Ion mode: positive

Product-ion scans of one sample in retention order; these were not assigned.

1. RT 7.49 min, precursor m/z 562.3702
    85.1026:0.06
    133.0807:0.08
    239.2465:0.07
    243.1507:0.07
    368.2824:0.06
    559.1244:0.12
    559.3455:0.06
    559.8646:0.07
    560.1287:0.07
    562.3662:1.00

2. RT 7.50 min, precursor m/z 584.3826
    215.0421:0.05
    230.0525:0.04
    232.1270:0.06
    243.1594:0.07
    254.2144:0.07
    283.1697:0.04
    309.1928:0.05
    377.2365:0.05
    392.1786:0.06
    584.3810:1.00

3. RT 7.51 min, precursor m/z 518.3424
    89.0710:0.02
    133.0859:0.03
    161.0165:0.03
    188.1069:0.03
    232.1391:0.02
    251.0516:0.03
    300.2231:0.02
    397.2607:0.03
    481.2164:0.02
    518.3419:1.00

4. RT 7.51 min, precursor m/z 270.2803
    109.1088:0.05
    138.0946:0.03
    151.1162:0.05
    270.2836:1.00

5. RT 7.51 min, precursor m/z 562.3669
    113.1299:0.06
    161.0521:0.04
    233.1493:0.03
    424.2287:0.04
    546.4047:0.04
    551.3937:0.06
    551.8738:0.06
    560.3294:0.04
    560.3843:0.07
    562.3710:1.00

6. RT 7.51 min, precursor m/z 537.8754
    133.0850:0.71
    189.1310:1.00
    254.1402:0.81
    371.1013:0.69
    457.3189:0.64
    493.3235:0.93
    495.3433:0.69
    507.1182:0.67
    535.3183:0.81
    535.5179:0.95

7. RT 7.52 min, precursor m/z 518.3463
    82.9484:0.03
    87.0441:0.03
    89.0593:0.04
    146.0934:0.03
    177.1054:0.05
    232.1270:0.05
    245.1315:0.03
    478.9974:0.03
    515.3640:0.04
    518.3436:1.00

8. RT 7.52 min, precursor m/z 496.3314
    89.0634:0.09
    98.1007:0.08
    127.0806:0.08
    177.1124:0.15
    313.3137:0.08
    320.1831:0.08
    381.3169:0.09
    409.2870:0.08
    493.3263:0.19
    496.3276:1.00

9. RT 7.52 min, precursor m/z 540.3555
    133.0851:0.07
    306.0912:0.04
    404.3661:0.04
    445.0897:0.05
    497.3122:0.10
    507.3192:0.06
    525.3085:0.05
    529.8788:0.05
    538.3646:0.08
    540.3546:1.00

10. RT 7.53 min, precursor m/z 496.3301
    111.1137:0.07
    123.1180:0.05
    133.0855:0.08
    177.1046:0.07
    240.1728:0.05
    281.1015:0.06
    418.2721:0.05
    493.3286:0.07
    494.3458:0.08
    496.3286:1.00

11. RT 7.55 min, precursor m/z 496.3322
    97.1048:0.10
    132.0702:0.08
    133.0868:0.13
    177.1661:0.09
    227.1341:0.08
    289.1064:0.09
    457.3853:0.10
    481.3555:0.09
    493.3553:0.11
    496.3299:1.00

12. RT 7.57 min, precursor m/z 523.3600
    80.9453:0.08
    175.0759:0.07
    233.1575:0.07
    309.2834:0.06
    485.3392:0.07
    487.3142:0.06
    519.3467:0.06
    521.2433:0.09
    521.3585:0.29
    523.3638:1.00

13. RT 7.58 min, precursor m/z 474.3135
    80.9471:0.16
    124.0820:0.11
    147.0812:0.08
    161.0995:0.07
    161.1274:0.09
    253.1454:0.10
    274.1424:0.09
    455.3697:0.11
    471.3073:0.08
    474.3146:1.00

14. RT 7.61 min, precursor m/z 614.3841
    135.0800:0.11
    213.1123:0.11
    285.2175:0.11
    298.6800:0.14
    427.3441:0.18
    549.4563:0.14
    575.4467:0.12
    611.4159:0.21
    612.4127:0.18
    614.3795:1.00

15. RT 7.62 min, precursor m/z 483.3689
    80.9451:0.06
    85.0984:0.05
    125.0929:0.11
    161.0976:0.07
    171.1050:0.08
    191.1825:0.09
    368.1526:0.06
    427.3381:0.06
    481.2842:0.05
    483.3707:1.00

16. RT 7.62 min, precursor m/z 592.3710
    102.0667:0.07
    117.0878:0.06
    133.0771:0.05
    146.0917:0.08
    159.1125:0.06
    491.2646:0.07
    589.3911:0.09
    589.9116:0.08
    590.3869:0.07
    592.3686:1.00

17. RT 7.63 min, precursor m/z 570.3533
    133.0668:0.13
    146.0927:0.09
    147.0844:0.09
    164.1097:0.09
    199.1243:0.10
    329.2833:0.13
    483.3944:0.16
    548.9668:0.10
    551.4351:0.10
    570.3593:1.00

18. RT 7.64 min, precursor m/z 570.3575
    87.0436:0.04
    107.0549:0.05
    132.0807:0.04
    281.2456:0.04
    298.0941:0.04
    348.1651:0.05
    507.5565:0.04
    559.3727:0.07
    567.8784:0.08
    570.3540:1.00

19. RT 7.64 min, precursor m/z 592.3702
    158.9637:0.09
    411.3653:0.09
    416.9752:0.11
    566.2433:0.09
    576.3996:0.09
    580.5108:0.09
    589.3873:0.14
    589.8821:0.10
    590.3958:0.11
    592.3709:1.00

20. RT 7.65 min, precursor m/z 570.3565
    166.0946:0.07
    189.1582:0.06
    210.1132:0.09
    219.1375:0.06
    259.1827:0.07
    303.1213:0.06
    563.3862:0.07
    567.9198:0.07
    568.3558:0.12
    570.3605:1.00

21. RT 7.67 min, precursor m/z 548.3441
    155.1014:0.06
    177.1130:0.04
    219.1480:0.05
    260.9910:0.05
    275.2079:0.05
    339.0363:0.05
    487.2682:0.06
    534.3389:0.05
    545.4238:0.04
    548.3406:1.00

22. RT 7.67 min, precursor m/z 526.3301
    81.0663:0.08
    123.1185:0.08
    177.1116:0.08
    205.1176:0.09
    220.0822:0.10
    337.0978:0.10
    450.3468:0.12
    515.3471:0.09
    523.3515:0.27
    526.3312:1.00

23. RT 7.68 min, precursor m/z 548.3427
    89.0642:0.05
    134.1056:0.06
    164.1030:0.05
    255.9070:0.05
    276.1615:0.07
    374.3141:0.10
    403.2425:0.06
    545.5154:0.06
    546.3497:0.06
    548.3439:1.00

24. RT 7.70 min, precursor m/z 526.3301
    80.0527:0.05
    95.0812:0.05
    145.0907:0.05
    201.1534:0.05
    217.1255:0.05
    227.2521:0.06
    407.3254:0.05
    465.8028:0.05
    483.3132:0.05
    526.3283:1.00

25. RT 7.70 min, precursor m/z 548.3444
    81.0658:0.05
    117.0962:0.07
    199.1253:0.09
    259.1208:0.06
    306.1487:0.07
    506.3279:0.07
    507.2806:0.07
    515.8409:0.06
    545.4066:0.09
    548.3417:1.00

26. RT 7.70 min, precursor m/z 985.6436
    233.1803:0.04
    235.0912:0.03
    242.8461:0.03
    367.2323:0.03
    377.3214:0.03
    518.3940:0.03
    520.3478:0.05
    541.7875:0.03
    629.5626:0.04
    985.6495:1.00

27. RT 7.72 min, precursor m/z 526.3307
    111.0754:0.09
    144.0778:0.11
    197.0764:0.16
    349.3062:0.09
    467.3494:0.10
    485.3653:0.11
    507.3192:0.10
    523.2584:0.12
    524.3638:0.13
    526.3319:1.00

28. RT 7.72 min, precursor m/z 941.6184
    150.1029:0.01
    163.0729:0.02
    176.1261:0.02
    223.1369:0.02
    248.9823:0.02
    365.7830:0.02
    481.7242:0.02
    937.6702:0.02
    938.7151:0.02
    941.6179:1.00

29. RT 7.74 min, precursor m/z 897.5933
    301.2616:0.01
    365.8387:0.01
    375.2186:0.01
    413.1913:0.01
    419.2387:0.01
    423.2637:0.01
    893.5631:0.02
    894.6448:0.01
    895.6528:0.01
    897.5923:1.00

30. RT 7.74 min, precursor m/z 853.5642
    191.1308:0.02
    228.1352:0.02
    250.1533:0.02
    454.2694:0.02
    561.8400:0.02
    835.4265:0.02
    849.5815:0.02
    850.9274:0.02
    851.4764:0.02
    853.5681:1.00

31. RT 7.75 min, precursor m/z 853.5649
    87.0431:0.01
    97.0651:0.01
    183.2154:0.01
    226.9534:0.01
    259.1158:0.01
    275.1268:0.01
    375.2055:0.01
    441.3251:0.02
    851.4023:0.01
    853.5656:1.00

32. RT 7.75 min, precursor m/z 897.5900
    184.0738:0.02
    184.9793:0.02
    216.1085:0.02
    249.1454:0.02
    320.7405:0.02
    443.3644:0.02
    497.2957:0.02
    643.1894:0.02
    745.3929:0.02
    897.5887:1.00

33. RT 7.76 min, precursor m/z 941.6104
    87.0450:0.04
    384.9230:0.03
    437.2719:0.04
    471.3900:0.03
    586.8261:0.03
    649.8018:0.03
    712.7419:0.03
    773.4547:0.04
    937.0394:0.04
    941.6163:1.00

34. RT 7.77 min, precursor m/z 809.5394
    89.0533:0.02
    139.1271:0.02
    228.1450:0.02
    295.2199:0.02
    371.3528:0.01
    607.2666:0.01
    641.3170:0.02
    805.5880:0.02
    807.4766:0.02
    809.5428:1.00

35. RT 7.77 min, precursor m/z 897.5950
    155.0675:0.02
    443.7179:0.01
    451.2635:0.02
    465.3306:0.02
    494.3226:0.01
    509.3224:0.02
    540.7941:0.01
    640.4551:0.02
    886.1996:0.02
    897.5912:1.00

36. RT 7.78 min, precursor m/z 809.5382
    157.0619:0.01
    184.1041:0.01
    567.3566:0.01
    777.5293:0.01
    805.5428:0.01
    806.5880:0.01
    807.4764:0.01
    807.5370:0.01
    807.5932:0.01
    809.5397:1.00

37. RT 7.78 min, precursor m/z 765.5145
    123.1159:0.02
    136.0879:0.02
    339.0428:0.01
    391.0319:0.01
    560.3863:0.02
    761.5392:0.02
    762.1401:0.02
    763.3220:0.01
    763.5153:0.04
    765.5102:1.00

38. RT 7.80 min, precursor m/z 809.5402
    127.0353:0.02
    194.1872:0.02
    218.1010:0.01
    303.1925:0.01
    333.1866:0.01
    800.2526:0.01
    807.3314:0.01
    807.4948:0.02
    807.5779:0.02
    809.5401:1.00

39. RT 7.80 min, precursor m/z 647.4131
    117.0907:0.12
    154.0002:0.08
    193.1233:0.10
    253.1019:0.11
    279.2455:0.12
    296.1527:0.11
    551.2380:0.09
    644.0588:0.09
    645.0148:0.15
    647.4122:1.00

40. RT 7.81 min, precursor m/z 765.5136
    111.0824:0.01
    184.0798:0.02
    184.1082:0.01
    229.1022:0.01
    232.0948:0.01
    417.2387:0.01
    528.2549:0.01
    605.0264:0.01
    763.5009:0.01
    765.5137:1.00

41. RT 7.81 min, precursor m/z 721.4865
    173.0715:0.01
    184.0690:0.01
    192.1800:0.01
    232.0930:0.01
    239.1423:0.01
    246.0627:0.01
    308.3012:0.01
    443.3701:0.01
    559.9375:0.01
    721.4857:1.00

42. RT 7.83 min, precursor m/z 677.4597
    363.2090:0.01
    373.2347:0.01
    435.8078:0.01
    460.3221:0.01
    468.9506:0.01
    675.4446:0.02
    675.4745:0.03
    675.7126:0.01
    675.7845:0.02
    677.4601:1.00

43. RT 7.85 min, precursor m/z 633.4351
    212.0406:0.02
    281.1247:0.03
    341.2179:0.03
    415.1706:0.03
    459.3206:0.06
    617.5588:0.03
    618.4623:0.02
    631.4252:0.05
    631.4693:0.03
    633.4359:1.00

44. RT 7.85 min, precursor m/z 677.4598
    89.0511:0.01
    278.3005:0.01
    303.1552:0.01
    383.0105:0.01
    423.3840:0.01
    505.3390:0.01
    674.4468:0.01
    675.3981:0.01
    675.4517:0.01
    677.4586:1.00

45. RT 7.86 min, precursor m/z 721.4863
    138.9046:0.02
    160.0886:0.02
    184.8860:0.02
    205.0414:0.02
    389.1447:0.02
    459.3216:0.03
    595.3755:0.02
    600.3857:0.02
    719.5223:0.02
    721.4847:1.00

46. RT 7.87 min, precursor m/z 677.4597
    180.0978:0.02
    182.9589:0.01
    234.1462:0.01
    238.0991:0.01
    255.1830:0.01
    277.1290:0.01
    495.2416:0.01
    506.2889:0.01
    553.3817:0.02
    677.4576:1.00

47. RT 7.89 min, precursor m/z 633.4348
    217.1003:0.01
    231.0536:0.01
    241.0364:0.01
    409.8605:0.01
    412.1083:0.01
    432.2759:0.01
    441.3754:0.01
    573.9327:0.01
    631.4410:0.02
    633.4350:1.00

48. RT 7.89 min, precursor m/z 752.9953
    199.1152:0.08
    210.1102:0.06
    276.1725:0.05
    353.3137:0.05
    463.3054:0.07
    636.9750:0.05
    750.0123:0.12
    750.5182:0.15
    751.0072:0.05
    752.9955:1.00

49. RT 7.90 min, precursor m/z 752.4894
    89.0580:0.05
    155.1005:0.05
    177.1091:0.07
    247.2081:0.06
    262.9961:0.05
    655.4700:0.08
    708.1569:0.06
    719.4679:0.08
    750.0251:0.13
    752.4916:1.00

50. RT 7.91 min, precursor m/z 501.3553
    124.0804:0.02
    326.0985:0.02
    340.1016:0.02
    386.9398:0.01
    392.1629:0.02
    443.7760:0.02
    459.3235:0.05
    460.3261:0.03
    463.3512:0.03
    501.3564:1.00

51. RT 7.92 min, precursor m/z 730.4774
    89.0586:0.06
    133.0840:0.07
    155.0997:0.04
    161.1379:0.03
    265.1649:0.03
    674.0906:0.04
    727.9961:0.05
    728.3051:0.03
    728.5026:0.07
    730.4774:1.00

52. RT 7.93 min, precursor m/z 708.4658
    80.0536:0.03
    89.0585:0.02
    102.0671:0.02
    177.1134:0.04
    221.1438:0.02
    517.3611:0.02
    607.6837:0.02
    705.9801:0.03
    706.4854:0.05
    708.4636:1.00

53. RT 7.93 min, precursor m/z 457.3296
    122.0920:0.03
    134.0696:0.03
    137.0585:0.03
    157.1080:0.04
    189.1166:0.03
    313.2256:0.03
    385.3636:0.03
    411.3651:0.03
    439.3608:0.06
    457.3293:1.00

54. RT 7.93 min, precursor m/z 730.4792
    253.0644:0.04
    309.2024:0.04
    310.1923:0.04
    314.2465:0.04
    447.4030:0.04
    485.3855:0.04
    708.4910:0.04
    728.0051:0.04
    728.5075:0.05
    730.4774:1.00

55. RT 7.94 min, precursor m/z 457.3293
    291.1257:0.02
    301.2368:0.02
    399.2688:0.02
    437.3380:0.02
    439.3514:0.02
    440.3642:0.03
    454.3160:0.02
    455.3448:0.02
    455.3624:0.02
    457.3296:1.00

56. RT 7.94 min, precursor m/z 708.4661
    85.0970:0.02
    177.1107:0.03
    205.0845:0.02
    243.1528:0.03
    283.1805:0.02
    687.3311:0.03
    705.4700:0.04
    705.9987:0.11
    706.4897:0.07
    708.4649:1.00

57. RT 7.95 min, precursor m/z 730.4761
    133.0867:0.03
    172.1060:0.05
    217.8867:0.03
    245.1454:0.03
    247.0815:0.05
    305.1345:0.04
    601.1807:0.05
    642.9451:0.03
    728.5257:0.05
    730.4766:1.00

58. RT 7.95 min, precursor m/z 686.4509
    89.0609:0.10
    99.1176:0.02
    133.0844:0.04
    177.1102:0.07
    549.3223:0.02
    675.4462:0.03
    683.4526:0.02
    683.9761:0.08
    684.4765:0.05
    686.4512:1.00

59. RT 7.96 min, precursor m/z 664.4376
    135.0784:0.03
    177.1125:0.08
    211.0921:0.04
    265.1647:0.04
    343.3396:0.04
    656.4932:0.03
    661.4641:0.03
    661.9527:0.04
    662.4694:0.08
    664.4384:1.00

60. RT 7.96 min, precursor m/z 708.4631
    80.0533:0.03
    99.1204:0.06
    222.1558:0.03
    254.1411:0.04
    342.7036:0.03
    674.4324:0.04
    693.5185:0.04
    705.5034:0.04
    705.9987:0.07
    708.4615:1.00
